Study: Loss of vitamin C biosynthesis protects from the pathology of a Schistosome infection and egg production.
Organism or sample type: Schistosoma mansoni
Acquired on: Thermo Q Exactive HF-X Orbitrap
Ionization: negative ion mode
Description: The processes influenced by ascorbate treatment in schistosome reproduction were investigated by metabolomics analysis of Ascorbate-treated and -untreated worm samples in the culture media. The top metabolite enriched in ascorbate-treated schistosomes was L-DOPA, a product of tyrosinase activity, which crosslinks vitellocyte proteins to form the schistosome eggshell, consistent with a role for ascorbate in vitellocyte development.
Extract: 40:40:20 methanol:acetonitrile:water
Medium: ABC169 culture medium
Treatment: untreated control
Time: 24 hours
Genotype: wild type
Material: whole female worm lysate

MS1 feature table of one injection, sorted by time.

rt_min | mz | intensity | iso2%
11.54 | 122.025 | 2.5e5 | -
11.54 | 302.482 | 1.8e5 | -
11.56 | 101.061 | 2.1e6 | -
11.56 | 271.473 | 1.4e6 | -
11.56 | 301.483 | 1.3e6 | -
11.56 | 78.959 | 8.0e5 | -
11.56 | 543.952 | 5.7e5 | 9
11.56 | 191.070 | 1.7e5 | -
11.56 | 565.947 | 1.6e5 | -
11.56 | 565.935 | 1.3e5 | -
11.56 | 190.972 | 1.2e5 | -
11.56 | 641.930 | 1.2e5 | -
11.56 | 625.956 | 1.1e5 | -
11.58 | 88.040 | 3.2e6 | -
11.58 | 179.014 | 1.9e6 | -
11.58 | 255.226 | 1.7e5 | -
11.58 | 532.968 | 1.4e5 | -
11.58 | 283.260 | 1.2e5 | -
11.58 | 463.986 | 1.2e5 | -
11.58 | 581.921 | 1.1e5 | -
11.60 | 264.945 | 3.4e5 | -
11.60 | 323.146 | 2.1e5 | -
11.60 | 559.940 | 2.0e5 | -
11.62 | 166.023 | 2.7e6 | -
11.62 | 120.035 | 1.6e5 | -
11.62 | 194.855 | 1.3e5 | -
11.64 | 88.040 | 3.3e6 | -
11.69 | 128.035 | 3.2e6 | -
11.69 | 101.061 | 1.8e6 | -
11.69 | 134.895 | 1.6e6 | -
11.69 | 181.009 | 2.2e5 | -
11.69 | 255.225 | 1.2e5 | -
11.71 | 119.059 | 1.5e5 | -
11.71 | 255.310 | 1.2e5 | -
11.73 | 165.059 | 4.9e5 | -
11.73 | 196.904 | 2.0e5 | -
11.73 | 216.854 | 1.7e5 | -
11.73 | 144.975 | 1.2e5 | -
11.75 | 134.895 | 3.3e6 | -
11.75 | 179.014 | 2.3e6 | -
11.75 | 272.883 | 2.3e6 | -
11.75 | 156.991 | 1.6e6 | -
11.75 | 136.892 | 1.1e6 | -
11.75 | 170.833 | 4.5e5 | -
11.75 | 135.895 | 3.6e5 | -
11.75 | 168.836 | 2.5e5 | -
11.75 | 191.024 | 1.9e5 | -
11.75 | 137.892 | 1.2e5 | -
11.75 | 116.952 | 1.1e5 | -
11.77 | 195.906 | 2.2e6 | 3
11.77 | 101.024 | 1.3e6 | -
11.77 | 196.903 | 3.8e5 | -
11.79 | 166.023 | 2.8e6 | -
11.79 | 192.911 | 6.5e5 | -
11.79 | 273.883 | 5.9e5 | -
11.79 | 165.022 | 5.1e5 | -
11.79 | 164.980 | 4.2e5 | -
11.79 | 579.027 | 3.3e5 | -
11.79 | 114.934 | 3.3e5 | -
11.79 | 165.023 | 3.1e5 | -
11.79 | 350.860 | 1.8e5 | -
11.79 | 194.856 | 1.6e5 | -
11.79 | 270.889 | 1.5e5 | -
11.79 | 99.926 | 1.3e5 | -
11.79 | 121.005 | 1.3e5 | -
11.79 | 194.900 | 1.1e5 | -
11.81 | 491.163 | 2.2e5 | -
11.81 | 225.412 | 1.2e5 | -
11.83 | 388.892 | 1.3e5 | -
11.85 | 172.830 | 1.9e5 | -
11.87 | 220.945 | 1.1e5 | -
11.89 | 88.040 | 3.0e6 | -
11.89 | 116.972 | 1.6e5 | -
11.89 | 246.981 | 1.5e5 | -
11.89 | 110.025 | 1.4e5 | -
11.89 | 262.955 | 1.2e5 | -
11.89 | 156.994 | 1.2e5 | -
11.91 | 101.061 | 1.9e6 | -
11.92 | 94.981 | 2.5e6 | -
11.94 | 208.935 | 7.0e5 | -
11.96 | 88.040 | 3.2e6 | -
11.96 | 114.056 | 2.9e6 | -
11.96 | 165.057 | 2.6e5 | -
11.96 | 210.932 | 2.6e5 | -
11.96 | 232.925 | 1.8e5 | -
12.00 | 154.062 | 1.8e6 | -
12.00 | 237.091 | 4.2e5 | -
12.00 | 121.054 | 1.5e5 | -
12.00 | 158.970 | 1.4e5 | -
12.02 | 165.058 | 5.0e5 | -
12.02 | 165.015 | 3.9e5 | -
12.02 | 388.944 | 2.5e5 | -
12.02 | 93.035 | 1.9e5 | -
12.02 | 71.014 | 1.1e5 | -
12.04 | 165.016 | 2.4e5 | -
12.06 | 154.062 | 2.1e6 | -
12.06 | 293.176 | 1.1e5 | -
12.08 | 319.063 | 2.2e5 | -
12.10 | 203.057 | 3.1e5 | -
12.10 | 457.020 | 1.2e5 | -
12.12 | 114.056 | 2.7e6 | -
12.12 | 156.991 | 1.7e6 | -
12.12 | 185.091 | 1.3e5 | -
12.14 | 146.101 | 1.5e6 | -
12.14 | 115.921 | 8.1e5 | -
12.14 | 194.854 | 1.9e5 | -
12.14 | 243.075 | 1.8e5 | -
12.14 | 327.181 | 1.1e5 | -
12.15 | 313.186 | 8.8e5 | -
12.15 | 194.856 | 2.3e5 | -
12.15 | 138.019 | 1.6e5 | -
12.15 | 119.011 | 1.5e5 | -
12.15 | 225.412 | 1.5e5 | -
12.15 | 205.054 | 1.2e5 | -
12.15 | 173.082 | 1.0e5 | -
12.17 | 94.981 | 2.5e6 | -
12.17 | 227.101 | 6.1e5 | -
12.17 | 132.923 | 2.4e5 | -
12.17 | 76.970 | 1.8e5 | -
12.17 | 274.880 | 1.7e5 | -
12.17 | 309.171 | 1.7e5 | -
12.17 | 350.861 | 1.6e5 | -
12.17 | 216.854 | 1.5e5 | -
12.19 | 114.934 | 6.9e5 | -
12.19 | 237.091 | 3.6e5 | -
12.19 | 145.131 | 2.7e5 | -
12.19 | 245.023 | 2.7e5 | -
12.19 | 99.926 | 2.3e5 | -
12.19 | 145.066 | 2.0e5 | -
12.19 | 137.892 | 1.8e5 | -
12.19 | 145.095 | 1.4e5 | -
12.21 | 166.023 | 3.0e6 | -
12.21 | 179.014 | 2.9e6 | -
12.21 | 272.883 | 2.2e6 | -
12.21 | 136.892 | 1.7e6 | -
12.21 | 117.929 | 1.6e6 | -
12.21 | 135.895 | 5.7e5 | -
12.21 | 273.883 | 4.8e5 | -
12.21 | 165.058 | 4.2e5 | -
12.21 | 176.895 | 1.5e5 | -
12.23 | 192.911 | 1.2e6 | -
12.23 | 118.927 | 4.1e5 | -
12.23 | 116.905 | 2.2e5 | -
12.23 | 253.987 | 2.0e5 | -
12.23 | 116.925 | 1.1e5 | -
12.25 | 88.040 | 2.9e6 | -
12.25 | 316.890 | 1.3e5 | -
12.25 | 153.030 | 1.2e5 | -
12.25 | 99.020 | 1.1e5 | -
12.25 | 116.925 | 1.1e5 | -
12.29 | 196.910 | 3.0e5 | -
12.29 | 132.900 | 2.2e5 | -
12.29 | 264.945 | 2.0e5 | -
12.31 | 101.061 | 1.9e6 | -
12.31 | 255.230 | 2.4e5 | -
12.31 | 255.225 | 1.3e5 | -
12.31 | 283.260 | 1.3e5 | -
12.33 | 237.091 | 2.0e5 | -
12.33 | 76.970 | 1.4e5 | -
12.36 | 194.908 | 4.6e5 | -
12.36 | 165.059 | 3.6e5 | -
12.38 | 88.042 | 1.6e5 | -
12.38 | 119.059 | 1.6e5 | -
12.38 | 255.309 | 1.3e5 | -
12.40 | 99.009 | 1.8e5 | -
12.42 | 179.014 | 2.9e6 | -
12.42 | 121.039 | 1.2e5 | -
12.46 | 128.035 | 3.1e6 | -
12.46 | 194.957 | 1.0e5 | -
12.48 | 114.056 | 2.7e6 | -
12.48 | 101.061 | 1.8e6 | -
12.48 | 341.192 | 3.8e5 | -
12.48 | 173.957 | 1.9e5 | -
12.50 | 145.101 | 1.4e5 | -
12.52 | 221.025 | 2.5e6 | -
12.52 | 94.981 | 2.3e6 | -
12.52 | 112.937 | 2.5e5 | -
12.52 | 195.086 | 2.1e5 | -
12.52 | 173.063 | 1.7e5 | -
12.52 | 173.148 | 1.5e5 | -
12.52 | 173.109 | 1.4e5 | -
12.54 | 179.014 | 3.1e6 | -
12.54 | 174.955 | 1.5e5 | -
12.54 | 173.099 | 1.0e5 | -
12.55 | 369.198 | 9.5e5 | -
12.55 | 156.078 | 2.9e5 | -
12.55 | 271.081 | 2.7e5 | -
12.55 | 224.166 | 2.4e5 | -
12.55 | 485.026 | 1.6e5 | -
12.55 | 385.172 | 1.4e5 | -
12.55 | 155.065 | 1.3e5 | -
12.55 | 256.111 | 1.1e5 | -
12.57 | 94.993 | 2.7e5 | -
12.59 | 141.019 | 1.1e5 | -
12.61 | 172.958 | 1.8e6 | -
12.61 | 101.024 | 1.4e6 | -
12.61 | 255.229 | 1.9e5 | -
12.61 | 178.060 | 1.8e5 | -
12.63 | 132.086 | 1.8e5 | -
12.65 | 166.023 | 3.0e6 | -
12.65 | 114.056 | 2.4e6 | -
12.65 | 255.108 | 1.1e6 | -
12.65 | 165.058 | 4.0e5 | -
12.65 | 231.063 | 3.0e5 | -
12.65 | 174.101 | 2.1e5 | -
12.65 | 293.063 | 1.4e5 | -
12.65 | 233.060 | 1.3e5 | -
12.67 | 277.089 | 1.5e5 | -
12.69 | 117.019 | 4.2e5 | -
12.69 | 165.015 | 3.3e5 | -
12.69 | 89.026 | 2.3e5 | -
12.75 | 164.979 | 4.5e5 | -
12.75 | 165.023 | 3.2e5 | -
12.76 | 88.040 | 2.9e6 | -
12.76 | 94.981 | 2.4e6 | -
12.76 | 255.237 | 4.8e5 | -
12.76 | 255.157 | 1.5e5 | -
12.76 | 337.111 | 1.1e5 | -
12.78 | 165.015 | 2.8e5 | -
12.78 | 126.056 | 1.0e5 | -
12.86 | 221.025 | 2.9e6 | -
12.86 | 165.059 | 4.9e5 | -
12.86 | 194.910 | 1.1e5 | -
12.88 | 88.040 | 2.6e6 | -
12.92 | 165.015 | 2.8e5 | -
12.92 | 114.936 | 1.3e5 | -
12.99 | 101.061 | 1.9e6 | -
12.99 | 94.994 | 2.4e5 | -
13.01 | 128.035 | 2.9e6 | -
13.03 | 155.004 | 2.7e5 | -
13.03 | 159.030 | 1.3e5 | -
13.05 | 255.225 | 1.2e5 | -
13.07 | 114.056 | 2.4e6 | -
13.09 | 137.003 | 1.3e6 | -
13.11 | 220.945 | 1.2e5 | -
13.13 | 94.994 | 3.0e5 | -
13.13 | 350.861 | 1.2e5 | -
13.15 | 221.025 | 3.2e6 | -
13.15 | 128.035 | 2.7e6 | -
13.15 | 195.906 | 1.1e6 | -
13.15 | 165.059 | 5.7e5 | -
13.15 | 165.015 | 4.0e5 | -
13.15 | 165.023 | 3.3e5 | -
13.15 | 235.954 | 1.4e5 | -
13.19 | 232.925 | 2.3e5 | -
13.21 | 94.993 | 3.0e5 | -
13.21 | 119.060 | 1.3e5 | -
13.23 | 142.020 | 2.6e5 | -
13.23 | 255.309 | 1.4e5 | -
13.24 | 225.414 | 1.1e5 | -
13.26 | 164.981 | 3.7e5 | -
13.26 | 165.016 | 1.6e5 | -
13.26 | 223.020 | 1.6e5 | -
13.28 | 232.979 | 2.7e5 | -
13.30 | 101.061 | 1.7e6 | -
13.30 | 116.972 | 2.0e5 | -
13.32 | 246.981 | 1.4e5 | -
13.32 | 262.955 | 1.4e5 | -
13.34 | 76.970 | 1.6e5 | -
13.36 | 116.928 | 2.7e6 | -
13.38 | 255.237 | 3.3e5 | -
13.40 | 283.260 | 1.4e5 | -
13.40 | 225.414 | 1.1e5 | -
13.40 | 209.934 | 1.1e5 | -
13.42 | 156.991 | 1.6e6 | -
13.42 | 94.993 | 3.0e5 | -
13.44 | 165.058 | 4.8e5 | -
13.46 | 165.015 | 2.8e5 | -
13.48 | 88.040 | 2.5e6 | -
13.48 | 164.981 | 3.3e5 | -
13.48 | 255.159 | 1.2e5 | -
13.51 | 156.991 | 1.6e6 | -
13.51 | 155.004 | 2.1e5 | -
13.51 | 286.912 | 1.5e5 | -
13.53 | 101.061 | 1.7e6 | -
13.53 | 101.024 | 1.3e6 | -
13.53 | 264.945 | 1.1e5 | -
13.53 | 223.029 | 1.0e5 | -
13.55 | 388.892 | 2.2e5 | -
13.57 | 166.023 | 3.3e6 | -
13.57 | 156.991 | 1.7e6 | -
13.57 | 165.021 | 5.3e5 | -
13.57 | 155.005 | 1.3e5 | -
13.61 | 370.881 | 1.9e5 | -
13.63 | 164.980 | 3.7e5 | -
13.63 | 121.005 | 1.2e5 | -
13.73 | 194.910 | 1.1e5 | -
13.75 | 328.925 | 8.6e5 | -
13.75 | 408.899 | 1.5e5 | -
13.76 | 330.921 | 2.1e5 | -
13.76 | 326.111 | 2.0e5 | -
13.76 | 232.937 | 1.1e5 | -
13.78 | 135.945 | 6.8e5 | -
13.80 | 166.023 | 2.8e6 | -
13.80 | 238.892 | 6.4e5 | -
13.80 | 165.058 | 3.1e5 | -
13.80 | 165.015 | 2.9e5 | -
13.80 | 154.960 | 2.7e5 | -
13.80 | 142.996 | 1.7e5 | -
13.82 | 94.981 | 2.3e6 | -
13.82 | 208.935 | 8.4e5 | -
13.84 | 88.040 | 2.2e6 | -
13.84 | 99.009 | 1.7e5 | -
13.84 | 255.159 | 1.0e5 | -
13.86 | 116.928 | 2.2e6 | -
13.86 | 114.056 | 1.9e6 | -
13.86 | 310.914 | 1.7e5 | -
13.90 | 94.993 | 3.6e5 | -
13.90 | 194.910 | 1.2e5 | -
13.90 | 225.415 | 1.0e5 | -
13.92 | 165.059 | 4.1e5 | -
13.94 | 165.023 | 2.8e5 | -
13.96 | 156.991 | 1.8e6 | -
13.96 | 170.833 | 5.2e5 | -
13.96 | 172.830 | 3.1e5 | -
13.98 | 99.006 | 9.2e5 | -
14.03 | 210.932 | 3.5e5 | -
14.07 | 255.227 | 2.1e5 | -
14.07 | 119.037 | 1.1e5 | -
14.09 | 114.056 | 1.8e6 | -
14.09 | 116.972 | 2.0e5 | -
14.11 | 101.061 | 1.7e6 | -
14.11 | 165.015 | 2.4e5 | -
14.11 | 352.925 | 1.1e5 | -
14.15 | 156.991 | 1.8e6 | -
14.15 | 165.059 | 4.0e5 | -
14.17 | 166.023 | 3.3e6 | -
14.17 | 116.928 | 1.9e6 | -
14.17 | 94.993 | 3.5e5 | -
14.17 | 168.836 | 3.4e5 | -
14.17 | 180.017 | 2.3e5 | -
14.17 | 299.002 | 1.6e5 | -
14.17 | 194.910 | 1.4e5 | -
14.19 | 101.024 | 1.3e6 | -
14.19 | 164.981 | 3.4e5 | -
14.19 | 155.004 | 2.8e5 | -
14.19 | 165.015 | 2.3e5 | -
14.19 | 174.829 | 1.1e5 | -
14.21 | 128.035 | 3.1e6 | -
14.21 | 255.157 | 1.4e5 | -
14.23 | 94.981 | 2.5e6 | -
14.23 | 101.061 | 1.8e6 | -
14.23 | 99.009 | 2.1e5 | -
14.25 | 164.979 | 3.0e5 | -
14.25 | 119.032 | 1.0e5 | -
14.27 | 250.948 | 4.6e5 | -
14.30 | 172.970 | 3.8e5 | -
14.30 | 127.015 | 1.7e5 | -
14.30 | 329.925 | 1.4e5 | -
14.32 | 156.991 | 1.9e6 | -
14.32 | 137.003 | 1.7e6 | -
14.32 | 225.416 | 1.1e5 | -
14.34 | 114.056 | 2.3e6 | -
14.34 | 101.024 | 1.5e6 | -
14.34 | 256.992 | 7.7e5 | -
14.34 | 270.102 | 6.0e5 | -
14.34 | 164.980 | 5.5e5 | -
14.34 | 104.035 | 4.3e5 | -
14.34 | 325.184 | 3.8e5 | -
14.34 | 165.015 | 3.0e5 | -
14.34 | 165.023 | 2.6e5 | -
14.34 | 311.169 | 2.4e5 | -
14.34 | 237.091 | 1.8e5 | -
14.34 | 196.970 | 1.8e5 | -
14.34 | 339.200 | 1.4e5 | -
14.34 | 172.832 | 1.1e5 | -
14.38 | 139.007 | 1.1e5 | -
14.38 | 121.039 | 1.1e5 | -
14.40 | 88.042 | 1.2e5 | -
14.42 | 94.981 | 1.8e6 | -
14.42 | 156.991 | 1.7e6 | -
14.42 | 101.024 | 1.4e6 | -
14.42 | 263.035 | 2.8e5 | -
14.42 | 180.067 | 2.4e5 | -
14.42 | 128.037 | 2.1e5 | -
14.44 | 145.062 | 4.4e5 | -
14.44 | 165.015 | 2.5e5 | -
14.44 | 180.059 | 2.0e5 | -
14.44 | 285.271 | 1.4e5 | -
14.46 | 101.061 | 1.5e6 | -
14.46 | 194.910 | 1.2e5 | -
14.46 | 222.098 | 1.2e5 | -
14.48 | 406.902 | 1.1e6 | -
14.48 | 240.081 | 2.1e5 | -
14.48 | 165.024 | 2.0e5 | -
14.50 | 292.958 | 3.4e5 | -
14.50 | 119.011 | 1.5e5 | -
